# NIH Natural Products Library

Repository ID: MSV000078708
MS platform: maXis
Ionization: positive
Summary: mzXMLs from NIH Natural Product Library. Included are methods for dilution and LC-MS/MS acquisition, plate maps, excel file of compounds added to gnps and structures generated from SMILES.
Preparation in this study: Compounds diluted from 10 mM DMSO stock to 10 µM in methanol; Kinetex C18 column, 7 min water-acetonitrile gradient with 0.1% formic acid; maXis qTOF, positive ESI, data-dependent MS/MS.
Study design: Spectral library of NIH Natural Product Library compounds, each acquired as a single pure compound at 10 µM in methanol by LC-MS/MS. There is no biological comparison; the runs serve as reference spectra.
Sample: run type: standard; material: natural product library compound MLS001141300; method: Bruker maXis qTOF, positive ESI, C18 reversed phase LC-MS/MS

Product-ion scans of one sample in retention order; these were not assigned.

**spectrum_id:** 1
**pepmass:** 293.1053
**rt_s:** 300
m/e | Rel. Int.
147.060 | 999
176.046 | 679
197.073 | 650
133.038 | 631
190.059 | 575
205.048 | 556
208.031 | 528
174.116 | 500
199.090 | 500
263.067 | 500
291.281 | 490
209.106 | 481
129.046 | 471
193.056 | 462
202.018 | 443
157.062 | 434
103.052 | 424
216.114 | 424
154.201 | 415
186.023 | 415
189.045 | 405
265.048 | 405

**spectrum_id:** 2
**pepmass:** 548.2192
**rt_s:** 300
m/e | Rel. Int.
358.153 | 999
404.158 | 827
386.147 | 234
163.121 | 181
361.119 | 162
359.157 | 150
217.098 | 134
405.159 | 133
336.174 | 111
244.109 | 94
147.056 | 94
257.090 | 90
351.104 | 81
159.010 | 76
333.090 | 75
213.100 | 70
188.068 | 66
290.084 | 65
261.054 | 65
523.200 | 61
392.133 | 61
189.104 | 59

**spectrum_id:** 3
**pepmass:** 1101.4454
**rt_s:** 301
m/e | Rel. Int.
573.211 | 999
574.211 | 572
551.226 | 261
383.099 | 163
575.199 | 142
595.193 | 93
552.234 | 86
386.148 | 85
575.682 | 83
233.068 | 60
404.160 | 54
553.227 | 53
279.005 | 50
340.104 | 50
571.640 | 48
211.056 | 47
302.079 | 47
395.056 | 45
572.149 | 45
608.200 | 45
328.108 | 42
385.713 | 42

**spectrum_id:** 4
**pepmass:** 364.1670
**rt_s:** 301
m/e | Rel. Int.
147.055 | 999
133.042 | 915
144.077 | 595
135.053 | 579
174.089 | 458
202.069 | 442
218.015 | 442
159.075 | 412
162.077 | 404
316.086 | 404
342.104 | 397
106.042 | 374
263.070 | 359
175.090 | 351
148.815 | 343
244.111 | 343
129.074 | 336
119.062 | 328
144.018 | 328
311.095 | 328
148.063 | 320
162.060 | 313

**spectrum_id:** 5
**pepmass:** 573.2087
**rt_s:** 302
m/e | Rel. Int.
383.101 | 999
573.212 | 630
235.084 | 431
299.677 | 307
415.238 | 295
174.096 | 290
128.045 | 284
248.060 | 272
323.728 | 272
360.053 | 272
209.086 | 267
233.082 | 261
409.113 | 261
235.046 | 255
252.057 | 244
333.113 | 238
537.330 | 233
156.997 | 216
380.125 | 216
384.112 | 216
398.332 | 216
227.130 | 210

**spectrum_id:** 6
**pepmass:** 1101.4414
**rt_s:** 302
m/e | Rel. Int.
573.211 | 999
574.219 | 342
700.107 | 273
556.243 | 252
744.329 | 252
174.098 | 242
571.870 | 242
290.074 | 231
560.254 | 231
735.214 | 231
564.204 | 221
552.227 | 216
570.214 | 210
210.950 | 205
383.103 | 205
392.084 | 205
575.216 | 200
415.129 | 195
540.217 | 195
457.189 | 179
545.216 | 179
588.832 | 179

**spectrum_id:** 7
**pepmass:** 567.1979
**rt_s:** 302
m/e | Rel. Int.
174.095 | 999
374.127 | 528
406.821 | 490
317.120 | 471
249.158 | 461
479.656 | 461
288.283 | 451
472.131 | 442
158.056 | 423
256.060 | 413
407.022 | 413
333.080 | 394
338.149 | 365
131.076 | 355
255.045 | 355
261.069 | 355
386.148 | 355
479.834 | 355
538.119 | 346
175.094 | 336
359.143 | 336
213.080 | 327

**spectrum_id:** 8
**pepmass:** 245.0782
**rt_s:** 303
m/e | Rel. Int.
242.094 | 999
145.915 | 698
230.106 | 516
188.111 | 440
241.087 | 419
243.082 | 419
228.025 | 408
240.072 | 387
165.022 | 365

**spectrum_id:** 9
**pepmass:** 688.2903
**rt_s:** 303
m/e | Rel. Int.
515.207 | 999
159.069 | 266
516.210 | 191
517.233 | 177
518.187 | 149
461.934 | 144
157.149 | 138
325.913 | 136
326.132 | 136
484.180 | 136
580.766 | 136
452.279 | 127
454.118 | 125
517.019 | 125
500.165 | 122
658.918 | 122
174.056 | 119
267.277 | 116
303.025 | 116
499.185 | 116
174.089 | 111
500.177 | 111

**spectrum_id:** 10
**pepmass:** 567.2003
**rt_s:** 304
m/e | Rel. Int.
174.056 | 999
564.382 | 774
142.068 | 443
379.761 | 373
176.104 | 366
102.949 | 359
347.167 | 359
375.113 | 359
296.211 | 345
305.127 | 317
215.115 | 310
356.125 | 302
357.151 | 295
175.057 | 289
174.086 | 274
373.173 | 267
564.862 | 260
237.158 | 246
400.165 | 239
286.081 | 232
402.282 | 232
160.074 | 218

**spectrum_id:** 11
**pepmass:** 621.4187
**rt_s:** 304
m/e | Rel. Int.
621.421 | 999
240.967 | 23
128.958 | 23
332.202 | 23
283.143 | 22
358.969 | 22
133.107 | 20
217.974 | 20
500.441 | 20
180.126 | 19
607.955 | 19
387.686 | 19
413.974 | 19
161.020 | 18
346.163 | 18
160.070 | 17
478.305 | 17
211.129 | 17
241.082 | 17
408.046 | 17
619.344 | 17
273.175 | 16

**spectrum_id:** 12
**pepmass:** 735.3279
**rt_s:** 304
m/e | Rel. Int.
174.090 | 999
174.057 | 969
735.324 | 934
160.077 | 335
344.139 | 335
373.131 | 315
717.289 | 290
350.192 | 275
296.334 | 265
362.194 | 265
371.153 | 265
175.062 | 250
382.169 | 250
371.322 | 245
218.132 | 240
387.171 | 230
507.222 | 230
562.227 | 230
374.150 | 225
162.047 | 220
398.160 | 220
213.114 | 215

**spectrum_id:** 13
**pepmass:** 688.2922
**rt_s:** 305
m/e | Rel. Int.
515.206 | 999
174.094 | 688
516.208 | 660
499.157 | 243
517.215 | 240
621.418 | 202
500.174 | 191
143.075 | 158
517.109 | 156
489.214 | 145
150.173 | 142
159.073 | 139
312.371 | 139
400.121 | 139
143.091 | 134
686.304 | 134
175.099 | 131
485.146 | 131
437.989 | 128
483.197 | 128
417.992 | 123
435.186 | 123

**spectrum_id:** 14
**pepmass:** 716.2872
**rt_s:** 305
m/e | Rel. Int.
396.136 | 999
368.140 | 963
160.075 | 359
376.135 | 347
191.082 | 329
174.090 | 317
210.869 | 305
537.828 | 299
128.960 | 293
344.875 | 293
102.070 | 281
421.050 | 281
226.098 | 275
352.094 | 275
536.375 | 275
387.933 | 269
411.980 | 263
454.822 | 257
543.207 | 257
309.101 | 251
226.965 | 245
346.904 | 245

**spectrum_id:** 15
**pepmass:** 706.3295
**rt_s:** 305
m/e | Rel. Int.
359.146 | 999
174.099 | 966
217.095 | 807
288.174 | 558
703.299 | 425
542.305 | 400
316.160 | 391
466.805 | 383
628.232 | 375
161.030 | 366
178.963 | 350
477.805 | 341
704.336 | 341
289.190 | 333
590.113 | 333
197.072 | 325
368.149 | 325
544.899 | 325
288.151 | 316
308.866 | 316
289.163 | 308
336.909 | 308

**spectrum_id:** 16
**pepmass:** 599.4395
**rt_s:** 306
m/e | Rel. Int.
117.090 | 999
214.914 | 369
384.924 | 353
95.082 | 346
289.904 | 323
143.073 | 315
354.698 | 315
372.876 | 307
520.995 | 292
364.450 | 261
577.154 | 261
175.094 | 246
311.741 | 246
512.210 | 246
545.359 | 246
111.938 | 238
211.103 | 238
215.130 | 238
352.094 | 238
438.806 | 238
591.196 | 238
359.139 | 230

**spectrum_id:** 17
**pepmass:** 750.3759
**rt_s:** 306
m/e | Rel. Int.
174.089 | 999
160.074 | 664
549.278 | 657
358.154 | 622
548.265 | 622
189.100 | 581
375.191 | 534
214.095 | 493
376.183 | 390
748.322 | 383
204.109 | 370
297.884 | 363
175.060 | 356
201.108 | 356
568.343 | 356
114.865 | 349
199.083 | 335
746.633 | 335
431.242 | 329
348.170 | 322
390.226 | 322
575.315 | 322

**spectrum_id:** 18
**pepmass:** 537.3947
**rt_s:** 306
m/e | Rel. Int.
537.396 | 999
174.095 | 887
331.125 | 746
249.079 | 732
237.151 | 718
371.160 | 675
212.911 | 661
299.126 | 661
227.127 | 648
252.872 | 648
220.990 | 605
483.175 | 591
467.962 | 577
235.939 | 549
172.086 | 507
245.926 | 493
285.125 | 493
314.876 | 493
395.983 | 493
281.952 | 464
450.109 | 464
401.204 | 450

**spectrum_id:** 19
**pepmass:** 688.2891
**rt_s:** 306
m/e | Rel. Int.
174.093 | 999
175.095 | 400
513.185 | 400
515.208 | 379
345.128 | 284
519.223 | 271
688.280 | 217
131.071 | 200
159.067 | 200
156.947 | 193
395.682 | 190
394.159 | 186
518.222 | 186
517.201 | 173
392.154 | 169
621.439 | 169
304.895 | 166
346.132 | 166
303.964 | 163
351.993 | 159
516.212 | 156
471.962 | 149

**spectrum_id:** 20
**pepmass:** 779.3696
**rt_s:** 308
m/e | Rel. Int.
174.091 | 999
174.055 | 820
779.378 | 413
366.912 | 407
199.084 | 351
348.164 | 351
253.122 | 338
265.191 | 331
269.105 | 331
257.110 | 324
414.188 | 324
374.151 | 310
175.099 | 303
234.812 | 289
407.230 | 289
777.353 | 289
317.123 | 282
391.182 | 282
411.196 | 276
327.121 | 269
208.063 | 262
259.050 | 262

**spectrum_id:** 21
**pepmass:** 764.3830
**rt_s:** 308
m/e | Rel. Int.
174.092 | 999
201.102 | 760
374.191 | 678
160.074 | 649
199.086 | 467
391.216 | 462
228.115 | 456
215.112 | 427
375.198 | 386
173.987 | 368
176.102 | 362
175.102 | 327
143.068 | 304
392.198 | 298
406.227 | 298
345.104 | 292
376.212 | 292
148.087 | 286
218.132 | 286
189.111 | 280
332.157 | 280
296.180 | 275

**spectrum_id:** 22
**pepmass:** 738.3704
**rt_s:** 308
m/e | Rel. Int.
174.093 | 999
549.271 | 535
172.073 | 469
548.266 | 444
391.219 | 429
175.089 | 383
348.166 | 379
218.128 | 343
374.172 | 323
176.107 | 313
348.204 | 262
517.244 | 257
349.177 | 252
174.058 | 227
389.197 | 227
213.111 | 222
535.223 | 222
168.965 | 217
219.136 | 212
375.132 | 212
214.093 | 207
437.831 | 207

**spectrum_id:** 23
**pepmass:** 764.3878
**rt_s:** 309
m/e | Rel. Int.
174.091 | 999
213.100 | 414
175.094 | 323
362.188 | 319
374.189 | 304
160.077 | 270
391.221 | 232
573.251 | 216
187.094 | 194
202.111 | 194
259.167 | 194
156.073 | 182
214.104 | 179
260.165 | 175
377.143 | 175
564.129 | 175
576.754 | 175
218.133 | 171
227.115 | 171
563.278 | 171
170.054 | 167
198.832 | 167

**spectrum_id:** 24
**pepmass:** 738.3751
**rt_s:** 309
m/e | Rel. Int.
174.092 | 999
348.175 | 478
548.269 | 420
391.213 | 377
349.177 | 255
175.092 | 230
214.099 | 228
389.199 | 226
392.216 | 207
360.171 | 166
215.110 | 158
160.074 | 154
549.276 | 152
189.107 | 141
115.142 | 110
201.113 | 110
375.188 | 110
321.159 | 103
211.092 | 101
350.845 | 101
358.156 | 101
474.839 | 101

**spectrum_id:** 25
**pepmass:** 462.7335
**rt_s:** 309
m/e | Rel. Int.
174.092 | 999
159.070 | 255
175.095 | 224
143.079 | 190
253.095 | 160
353.897 | 157
146.062 | 143
227.094 | 143
357.133 | 143
127.015 | 140
141.057 | 140
253.047 | 140
254.137 | 137
129.914 | 134
150.991 | 134
144.034 | 131
145.094 | 131
160.077 | 131
420.201 | 131
134.955 | 123
387.193 | 123
163.110 | 120

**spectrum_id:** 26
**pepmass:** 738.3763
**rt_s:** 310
m/e | Rel. Int.
174.091 | 999
391.213 | 827
348.175 | 727
175.091 | 338
160.074 | 329
360.166 | 272
218.127 | 244
548.267 | 236
189.106 | 204
549.270 | 185
228.117 | 174
226.099 | 166
159.069 | 157
216.116 | 145
358.143 | 145
391.151 | 136
201.102 | 134
159.966 | 125
392.210 | 121
199.102 | 119
161.084 | 117
319.143 | 115

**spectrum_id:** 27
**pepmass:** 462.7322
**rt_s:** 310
m/e | Rel. Int.
174.092 | 999
159.070 | 339
131.073 | 239
143.075 | 164
175.097 | 137
402.188 | 117
160.073 | 102
388.170 | 91
361.172 | 80
116.062 | 77
202.104 | 75
200.086 | 74
230.113 | 73
142.044 | 70
189.088 | 70
173.085 | 67
216.113 | 65
374.154 | 65
130.063 | 64
241.107 | 64
317.117 | 64
161.081 | 63

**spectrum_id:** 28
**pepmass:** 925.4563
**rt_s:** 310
m/e | Rel. Int.
922.008 | 999
174.093 | 819
734.348 | 449
735.347 | 341
923.005 | 329
175.096 | 273
575.277 | 257
561.263 | 249
546.240 | 181
925.460 | 170
789.989 | 154
547.258 | 136
736.354 | 120
534.260 | 115
388.195 | 112
376.178 | 107
247.935 | 104
562.271 | 104
922.091 | 103
170.903 | 99
150.053 | 98
389.154 | 98

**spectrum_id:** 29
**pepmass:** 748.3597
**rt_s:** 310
m/e | Rel. Int.
748.362 | 999
575.279 | 919
174.089 | 827
229.110 | 746
402.202 | 505
187.085 | 500
391.214 | 385
414.213 | 344
358.167 | 287
242.112 | 276
404.905 | 276
420.230 | 276
400.209 | 270
430.938 | 258
462.178 | 258
173.083 | 253
113.941 | 241
341.076 | 235
175.081 | 230
350.200 | 230
713.234 | 230
230.099 | 224

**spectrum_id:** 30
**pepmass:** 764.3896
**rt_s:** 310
m/e | Rel. Int.
174.093 | 999
372.174 | 422
175.097 | 350
225.938 | 324
583.754 | 299
201.094 | 268
412.194 | 258
160.077 | 247
345.153 | 232
132.988 | 227
161.081 | 221
374.169 | 221
391.204 | 216
414.197 | 216
548.274 | 216
172.074 | 211
550.275 | 211
574.277 | 211
155.066 | 206
190.096 | 206
413.165 | 206
319.147 | 201
